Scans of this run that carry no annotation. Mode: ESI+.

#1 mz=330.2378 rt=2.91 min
main peaks, >20%: 149.0630 116.1098 | other peaks, <20%: 330.2378 171.1537 150.0655 137.0638 123.1194 117.1138 115.0417 107.0516 105.0358 86.0984 84.0832 72.0832

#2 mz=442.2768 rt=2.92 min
main peaks, >20%: 229.1596 227.1802 219.1383 199.1844 137.0740 86.0993 | other peaks, <20%: 439.2427 380.1898 326.1547 265.1515 249.0917 186.1286 185.1682 72.0832

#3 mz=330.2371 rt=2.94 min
main peaks, >20%: 149.0636 105.0364 | other peaks, <20%: 173.0671 158.0656 150.0668 149.1014 147.0473 145.0676 137.0622 135.0840 121.0700 116.1099 107.0505 86.1000

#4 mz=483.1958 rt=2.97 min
main peaks, >20%: 483.1964 137.0631 | other peaks, <20%: 315.1297 309.1378 307.1599 307.1242 297.1215 285.1185 281.1393 271.1103 265.0947 249.0711 221.0616 181.0555

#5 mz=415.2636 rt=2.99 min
main peaks, >20%: 202.1116 145.0541 133.0897 89.0624 | other peaks, <20%: 241.1104 216.1301 177.1165 159.0695 136.0795 123.1207 110.0746 90.0658 87.0453 86.0988

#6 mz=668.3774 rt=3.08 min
main peaks, >20%: 452.2863 423.2796 422.2757 307.2098 305.1943 277.1980 | other peaks, <20%: 434.2760 353.2598 351.1824 337.1159 335.2049 278.1996 245.0852 136.0803

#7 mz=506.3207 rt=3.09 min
main peaks, >20%: 422.2765 325.2217 307.2100 277.1983 230.1444 212.1330 196.1383 164.1113 | other peaks, <20%: 452.2892 305.1928 278.2007 267.1638 248.1544 194.1212

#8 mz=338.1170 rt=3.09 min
main peaks, >20%: 338.1180 320.2448 247.0865 235.0986 215.0365 211.1479 193.1387 181.0554 105.0365 86.0994

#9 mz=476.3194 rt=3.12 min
main peaks, >20%: 177.1166 133.0895 89.0625 | other peaks, <20%: 459.2916 415.2685 391.1757 267.1656 267.1382 264.1277 249.1185 221.1415 134.0934 120.0833 107.0732

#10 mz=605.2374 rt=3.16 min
main peaks, >20%: 605.2379 | other peaks, <20%: 495.1716 365.1452 337.1180 300.1786 291.1300 272.1826 255.1547 250.1238 249.1189 213.1282 170.0648 167.0737 159.0961

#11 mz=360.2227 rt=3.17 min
main peaks, >20%: 201.1288 163.0798 156.1063 86.0993 | other peaks, <20%: 202.1310 184.1010 183.1194 155.1210 141.1069 138.0955 132.1056 105.0370 88.0428 87.1025

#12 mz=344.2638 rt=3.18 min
main peaks, >20%: 199.1867 163.0799 105.0363 86.0993 | other peaks, <20%: 342.2071 284.2292 231.1763 229.1625 181.0541 164.0823 140.0498 137.0650 106.0409 97.0686

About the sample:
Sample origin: Homo sapiens
Instrument: maXis
Study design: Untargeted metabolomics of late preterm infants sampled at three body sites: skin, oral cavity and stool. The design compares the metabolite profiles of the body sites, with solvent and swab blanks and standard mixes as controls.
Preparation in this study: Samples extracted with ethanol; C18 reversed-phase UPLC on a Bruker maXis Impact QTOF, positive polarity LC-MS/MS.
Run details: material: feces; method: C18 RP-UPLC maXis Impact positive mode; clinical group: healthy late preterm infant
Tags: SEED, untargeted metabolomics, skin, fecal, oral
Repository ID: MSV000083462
